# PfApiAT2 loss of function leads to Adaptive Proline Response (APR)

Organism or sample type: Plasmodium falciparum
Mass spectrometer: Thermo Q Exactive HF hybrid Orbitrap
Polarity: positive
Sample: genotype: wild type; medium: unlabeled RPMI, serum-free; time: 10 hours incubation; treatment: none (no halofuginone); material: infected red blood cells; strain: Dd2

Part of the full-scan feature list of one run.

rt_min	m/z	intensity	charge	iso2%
12.77	118.065	7.4e5	-	-
12.77	760.422	6.0e5	-	-
12.77	214.081	5.4e5	-	-
12.77	186.213	5.2e5	-	-
12.78	72.081	9.8e5	-	-
12.79	760.756	4.7e5	-	-
12.79	760.311	4.6e5	-	-
12.80	75.100	8.3e5	-	-
12.80	216.096	3.2e5	1	-
12.80	118.086	1.2e6	-	-
12.80	125.986	1.0e6	1	-
12.80	118.065	7.6e5	-	-
12.83	149.023	4.1e5	-	-
12.84	125.986	1.1e6	-	-
12.84	112.112	8.3e5	-	-
12.84	107.070	4.2e5	-	-
12.84	124.087	3.8e5	-	-
12.86	72.081	1.1e6	-	-
12.88	147.169	3.0e6	-	-
12.88	146.159	3.0e5	-	-
12.89	75.100	7.8e5	-	-
12.89	186.213	5.6e5	-	-
12.89	112.112	9.2e5	-	-
12.90	72.081	1.0e6	1	-
12.90	141.958	7.9e5	1	-
12.92	125.986	9.6e5	-	-
12.93	124.087	3.5e5	-	-
12.95	124.087	3.6e5	-	-
12.95	186.214	5.0e5	-	-
12.97	75.100	6.4e5	-	-
12.99	72.081	1.0e6	-	-
12.99	112.112	8.0e5	-	-
13.01	75.100	8.6e5	-	-
13.02	112.112	7.6e5	-	-
13.02	186.213	5.1e5	-	-
13.02	102.128	1.4e6	-	-
13.02	72.081	9.5e5	-	-
13.04	84.960	4.6e5	-	-
13.04	147.168	2.9e6	-	-
13.04	125.986	1.0e6	-	-
13.05	72.081	1.0e6	-	-
13.05	147.169	2.6e6	-	-
13.06	112.112	7.5e5	-	-
13.06	124.087	3.0e5	-	-
13.07	141.958	9.2e5	-	-
13.08	118.086	1.1e6	-	-
13.08	72.081	9.7e5	-	-
13.08	75.100	8.1e5	-	-
13.10	124.087	3.2e5	-	-
13.10	186.214	5.5e5	-	-
13.14	72.081	9.1e5	-	-
13.17	75.100	8.5e5	-	-
13.18	118.086	1.1e6	-	-
13.18	112.112	6.8e5	-	-
13.18	124.087	3.5e5	-	-
13.19	125.986	9.4e5	-	-
13.19	186.213	5.1e5	-	-
13.20	72.081	1.1e6	-	-
13.20	158.154	3.9e5	-	-
13.20	212.074	3.0e5	-	-
13.22	112.112	6.6e5	-	-
13.25	131.162	6.6e5	-	-
13.25	84.960	4.6e5	-	-
13.26	141.958	9.8e5	-	-
13.27	112.112	7.9e5	-	-
13.28	186.214	5.1e5	-	-
13.29	72.081	1.0e6	-	-
13.31	141.958	7.9e5	1	-
13.32	112.112	7.2e5	-	-
13.33	75.100	7.9e5	-	-
13.34	124.087	3.0e5	-	-
13.34	279.686	2.0e6	2	-
13.34	75.100	8.1e5	-	-
13.34	159.969	3.9e5	-	-
13.34	83.060	3.0e5	-	-
13.34	89.060	2.9e5	-	-
13.35	186.213	5.3e5	-	-
13.36	141.958	9.0e5	-	-
13.36	118.065	7.5e5	-	-
13.37	114.092	3.7e5	1	-
13.37	163.133	1.8e6	1	-
13.37	187.218	3.1e5	-	-
13.38	186.214	4.7e5	-	-
13.39	118.065	7.4e5	-	-
13.40	216.096	3.4e5	-	-
13.41	118.065	6.6e5	-	-
13.42	72.081	8.6e5	-	-
13.42	118.086	1.1e6	-	-
13.43	202.216	2.4e6	-	-
13.43	203.223	2.4e6	1	-
13.43	125.986	1.3e6	1	-
13.43	141.958	9.2e5	-	-
13.43	118.065	7.4e5	-	-
13.43	112.112	6.9e5	-	-
13.43	124.087	3.8e5	-	-
13.43	72.081	8.1e5	-	-
13.48	214.081	4.0e5	-	-
13.48	72.081	3.8e5	-	-
13.48	186.215	3.7e5	-	-
13.48	796.947	3.4e5	-	-
13.51	765.354	3.5e5	-	-
13.57	757.048	5.2e5	-	-
13.57	758.347	4.7e5	-	-
13.58	759.349	3.9e5	-	-
13.58	798.420	3.5e5	-	-
13.58	720.331	4.5e5	-	-
13.58	758.448	3.7e5	-	-
13.59	794.520	4.1e5	-	-
13.59	765.351	6.3e5	-	-
13.60	756.495	3.3e5	-	-
13.60	793.258	3.0e5	-	-
13.60	722.380	5.0e5	-	-
13.60	758.549	3.3e5	-	-
13.60	799.628	3.2e5	-	-
13.60	799.577	3.0e5	-	-
13.61	728.957	3.1e5	-	-
13.61	798.528	4.3e5	-	-
13.61	728.859	3.7e5	-	-
13.61	657.872	3.2e5	-	-
13.61	720.712	3.2e5	-	-
13.62	798.578	5.1e5	-	-
13.62	799.261	4.8e5	-	-
13.62	798.368	4.1e5	-	-
13.62	758.248	3.9e5	-	-
13.62	720.569	3.5e5	-	-
13.62	720.619	3.4e5	-	-
13.62	723.380	3.4e5	-	-
13.62	752.450	2.9e5	-	-
13.62	721.572	1.4e6	-	-
13.62	718.570	4.0e5	-	-
13.62	795.261	3.8e5	-	-
13.62	758.701	3.3e5	-	-
13.62	723.192	3.1e5	-	-
13.63	758.398	7.8e5	-	-
13.63	756.637	7.6e5	-	-
13.63	631.167	5.2e5	-	-
13.63	687.865	3.9e5	-	-
13.63	687.684	3.5e5	-	-
13.63	794.164	5.7e5	-	-
13.63	755.699	3.9e5	-	-
13.63	759.301	3.3e5	-	-
13.63	718.520	3.2e5	-	-
13.63	759.549	3.0e5	-	-
13.63	798.104	3.0e5	-	-
13.64	794.839	6.4e5	-	-
13.64	796.363	5.6e5	-	-
13.64	799.211	4.7e5	-	-
13.64	758.749	3.1e5	-	-
13.64	718.473	4.1e5	-	-
13.64	722.524	3.7e5	-	-
13.64	685.814	3.7e5	-	-
13.64	794.116	3.3e5	-	-
13.64	754.548	5.6e5	-	-
13.64	793.947	4.9e5	-	-
13.64	722.428	4.5e5	-	-
13.64	765.303	4.3e5	-	-
13.64	753.600	4.0e5	-	-
13.64	687.728	3.7e5	-	-
13.64	756.747	3.2e5	-	-
13.65	754.248	5.8e5	-	-
13.65	758.599	5.0e5	-	-
13.65	798.156	4.9e5	-	-
13.65	719.238	4.5e5	-	-
13.65	688.910	4.3e5	-	-
13.65	739.964	3.7e5	-	-
13.65	795.471	3.5e5	-	-
13.65	798.628	3.4e5	-	-
13.65	799.471	3.1e5	-	-
13.65	758.150	3.1e5	-	-
13.65	718.665	5.0e5	-	-
13.65	687.772	4.3e5	-	-
13.66	756.399	7.8e5	-	-
13.66	759.449	6.1e5	-	-
13.66	798.262	6.1e5	-	-
13.66	793.207	5.0e5	-	-
13.66	799.421	4.8e5	-	-
13.66	658.915	3.9e5	-	-
13.66	765.403	3.9e5	-	-
13.66	754.850	3.5e5	-	-
13.66	686.452	3.5e5	-	-
13.66	752.297	3.1e5	-	-
13.66	722.154	3.9e5	-	-
13.66	657.870	3.3e5	-	-
13.66	723.381	3.1e5	-	-
13.67	688.774	1.3e6	-	-
13.67	796.421	7.7e5	-	-
13.67	688.820	7.5e5	-	-
13.67	722.242	6.0e5	-	-
13.67	753.643	5.3e5	-	-
13.67	793.468	3.9e5	-	-
13.67	765.450	3.6e5	-	-
13.67	689.680	2.9e5	-	-
13.67	796.103	7.0e5	-	-
13.67	687.587	4.0e5	-	-
13.67	795.426	3.9e5	-	-
13.67	631.086	3.9e5	-	-
13.68	755.049	8.3e5	-	-
13.68	755.000	7.1e5	-	-
13.68	720.711	5.9e5	-	-
13.68	755.848	5.6e5	-	-
